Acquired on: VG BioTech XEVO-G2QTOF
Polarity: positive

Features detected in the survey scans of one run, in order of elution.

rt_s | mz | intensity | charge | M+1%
96 | 143.129 | 6.5e2 | - | -
97 | 122.069 | 8.7e2 | - | -
99 | 202.952 | 6.8e2 | - | -
99 | 143.126 | 9.3e2 | - | -
101 | 158.962 | 1.2e3 | - | -
102 | 141.959 | 9.4e2 | - | -
102 | 165.054 | 6.5e2 | - | -
103 | 130.123 | 9.4e2 | - | -
104 | 244.081 | 1.1e3 | - | -
104 | 332.133 | 1.2e3 | - | -
105 | 130.050 | 8.3e2 | - | -
105 | 246.099 | 7.6e2 | - | -
105 | 262.091 | 7.0e2 | - | -
106 | 158.004 | 6.3e2 | - | -
107 | 264.110 | 6.3e2 | - | -
107 | 332.130 | 6.9e2 | - | -
107 | 101.024 | 1.9e3 | - | -
107 | 136.076 | 1.5e3 | - | -
107 | 188.069 | 6.4e2 | - | -
107 | 426.165 | 7.6e2 | - | -
107 | 563.243 | 7.3e2 | - | -
108 | 123.070 | 6.4e2 | - | -
109 | 307.085 | 6.2e2 | - | -
109 | 241.156 | 7.4e2 | - | -
109 | 139.095 | 2.0e3 | - | -
109 | 188.067 | 7.9e2 | - | -
109 | 170.045 | 1.1e3 | - | -
109 | 401.194 | 6.3e2 | 1 | 27
110 | 156.037 | 7.8e2 | - | -
110 | 156.041 | 8.2e2 | - | -
110 | 93.070 | 7.4e2 | - | -
110 | 123.071 | 7.9e2 | - | -
110 | 563.245 | 8.0e2 | - | -
111 | 408.152 | 8.7e2 | - | -
111 | 188.063 | 6.6e2 | - | -
111 | 307.083 | 6.7e2 | - | -
112 | 181.051 | 6.2e2 | - | -
112 | 241.154 | 6.7e2 | - | -
112 | 206.103 | 1.0e3 | - | -
113 | 128.107 | 6.8e2 | - | -
113 | 136.062 | 6.5e2 | - | -
113 | 116.071 | 1.2e3 | 1 | 14
113 | 202.953 | 6.4e2 | - | -
113 | 619.222 | 6.9e2 | - | -
114 | 133.108 | 7.4e2 | - | -
114 | 268.106 | 9.6e2 | - | -
115 | 276.112 | 6.3e2 | - | -
115 | 161.045 | 9.3e2 | - | -
115 | 152.057 | 1.8e3 | - | -
116 | 171.030 | 6.6e2 | - | -
116 | 125.024 | 1.7e3 | - | -
116 | 202.182 | 8.9e2 | - | -
116 | 130.123 | 1.1e3 | - | -
116 | 153.019 | 9.3e2 | - | -
116 | 619.215 | 1.2e3 | - | -
117 | 189.040 | 7.3e2 | - | -
117 | 462.645 | 7.3e2 | - | -
118 | 229.157 | 6.2e2 | - | -
118 | 375.175 | 7.1e2 | - | -
119 | 462.643 | 6.5e2 | - | -
119 | 273.109 | 7.5e2 | - | -
120 | 130.967 | 7.0e2 | - | -
120 | 552.176 | 8.8e2 | - | -
120 | 180.089 | 9.2e2 | - | -
120 | 150.055 | 1.0e3 | - | -
120 | 128.951 | 6.5e2 | - | -
121 | 221.092 | 1.9e3 | 1 | 18
121 | 175.087 | 1.4e3 | - | -
121 | 130.965 | 7.5e2 | - | -
122 | 212.092 | 7.3e2 | - | -
123 | 303.085 | 8.2e2 | - | -
124 | 116.071 | 6.5e2 | - | -
124 | 152.079 | 1.1e3 | - | -
125 | 181.048 | 8.3e2 | - | -
127 | 342.140 | 8.1e2 | - | -
128 | 393.223 | 1.1e3 | - | -
129 | 249.124 | 1.2e3 | - | -
131 | 370.244 | 8.4e2 | - | -
131 | 139.039 | 1.3e3 | - | -
131 | 163.039 | 8.0e2 | - | -
132 | 413.192 | 1.3e3 | - | -
133 | 200.129 | 1.7e3 | - | -
133 | 84.045 | 8.9e2 | - | -
133 | 158.083 | 1.1e3 | - | -
134 | 130.967 | 8.5e2 | - | -
134 | 206.049 | 1.8e3 | - | -
135 | 308.198 | 7.0e2 | - | -
135 | 163.039 | 6.8e2 | - | -
136 | 308.194 | 6.5e2 | 1 | 22
136 | 130.964 | 7.1e2 | - | -
136 | 304.102 | 9.4e2 | - | -
136 | 209.094 | 7.5e2 | - | -
136 | 131.048 | 7.6e2 | - | -
136 | 192.066 | 6.7e2 | - | -
136 | 209.091 | 6.2e2 | - | -
136 | 131.049 | 1.2e3 | - | -
137 | 149.060 | 9.3e2 | - | -
137 | 183.065 | 9.1e2 | 1 | 12
138 | 150.092 | 6.8e2 | - | -
138 | 163.039 | 7.0e2 | 1 | 21
139 | 413.193 | 8.6e2 | - | -
139 | 206.048 | 1.6e3 | - | -
139 | 603.206 | 7.1e2 | - | -
139 | 84.046 | 6.7e2 | - | -
139 | 301.610 | 1.2e3 | - | -
140 | 197.082 | 2.3e3 | 1 | 12
141 | 227.105 | 8.5e2 | - | -
141 | 251.144 | 7.5e2 | - | -
141 | 603.220 | 8.6e2 | - | -
142 | 158.962 | 1.9e3 | - | -
142 | 227.103 | 9.6e2 | - | -
144 | 113.060 | 8.5e2 | - | -
144 | 169.050 | 8.2e2 | - | -
144 | 155.033 | 6.5e2 | - | -
144 | 333.145 | 1.7e3 | 1 | 15
145 | 202.108 | 7.3e2 | - | -
145 | 155.035 | 1.1e3 | - | -
145 | 234.112 | 1.3e3 | - | -
145 | 221.123 | 1.1e3 | - | -
146 | 253.147 | 1.0e3 | - | -
146 | 163.040 | 1.6e3 | - | -
146 | 115.039 | 9.4e2 | - | -
146 | 234.114 | 2.0e3 | - | -
146 | 250.130 | 1.4e3 | - | -
147 | 660.181 | 1.1e3 | - | -
147 | 674.157 | 6.9e2 | 1 | 17
147 | 177.056 | 1.1e3 | - | -
147 | 517.152 | 7.2e2 | 1 | 27
148 | 158.004 | 6.8e2 | - | -
148 | 481.204 | 1.2e3 | - | -
149 | 674.160 | 6.8e2 | 1 | 43
149 | 658.159 | 9.2e2 | - | -
149 | 481.196 | 7.2e2 | - | -
149 | 661.256 | 6.7e2 | - | -
149 | 661.177 | 6.7e2 | - | -
149 | 125.067 | 6.5e2 | - | -
149 | 125.065 | 8.1e2 | - | -
150 | 219.051 | 9.5e2 | - | -
151 | 250.125 | 9.7e2 | - | -
151 | 236.146 | 8.5e2 | - | -
151 | 130.967 | 9.0e2 | - | -
151 | 398.199 | 1.2e3 | - | -
151 | 676.246 | 6.3e2 | - | -
151 | 674.152 | 7.3e2 | - | -
152 | 184.096 | 6.6e2 | - | -
152 | 128.951 | 6.9e2 | - | -
152 | 398.203 | 9.4e2 | 1 | 23
153 | 398.201 | 7.2e2 | - | -
153 | 206.045 | 9.8e2 | - | -
153 | 438.141 | 1.7e3 | 1 | 25
154 | 204.035 | 6.6e2 | - | -
154 | 122.097 | 1.8e3 | 1 | 13
154 | 249.127 | 6.4e2 | - | -
155 | 204.035 | 6.9e2 | - | -
156 | 251.140 | 6.3e2 | - | -
158 | 461.200 | 6.8e2 | - | -
158 | 165.092 | 1.5e3 | - | -
158 | 279.136 | 6.8e2 | - | -
159 | 453.639 | 9.7e2 | - | -
159 | 224.129 | 6.2e2 | - | -
159 | 229.155 | 7.8e2 | - | -
159 | 454.647 | 6.5e2 | - | -
160 | 461.197 | 7.8e2 | 1 | 29
160 | 179.035 | 2.1e3 | 1 | 12
160 | 762.099 | 6.4e2 | - | -
160 | 408.019 | 6.3e2 | - | -
160 | 298.099 | 1.4e3 | - | -
160 | 492.152 | 1.3e3 | - | -
160 | 354.089 | 7.4e2 | - | -
161 | 1116.215 | 9.6e2 | - | -
161 | 298.097 | 1.1e3 | - | -
161 | 354.099 | 6.3e2 | - | -
161 | 183.066 | 1.8e3 | - | -
161 | 248.126 | 6.7e2 | - | -
161 | 762.112 | 8.3e2 | - | -
161 | 145.029 | 1.3e3 | 1 | 11
161 | 358.200 | 1.2e3 | - | -
161 | 357.106 | 8.1e2 | - | -
161 | 1117.209 | 1.5e3 | - | -
161 | 151.076 | 8.3e2 | - | -
161 | 288.019 | 6.4e2 | - | -
161 | 1116.200 | 1.2e3 | - | -
161 | 337.093 | 9.3e2 | 1 | 22
162 | 763.112 | 9.3e2 | - | -
162 | 1115.191 | 9.9e2 | - | -
162 | 353.087 | 2.3e3 | - | -
162 | 358.205 | 1.6e3 | 1 | 26
162 | 1118.220 | 6.3e2 | - | -
162 | 288.015 | 7.6e2 | - | -
162 | 1114.188 | 6.3e2 | - | -
162 | 461.188 | 1.1e3 | - | -
162 | 1118.200 | 1.0e3 | - | -
162 | 279.135 | 8.3e2 | - | -
162 | 335.077 | 7.4e2 | - | -
162 | 1115.180 | 8.2e2 | - | -
162 | 325.093 | 1.9e3 | - | -
163 | 328.122 | 1.3e3 | - | -
163 | 287.116 | 1.3e3 | 1 | 16
163 | 281.150 | 8.8e2 | - | -
163 | 1116.188 | 8.7e2 | - | -
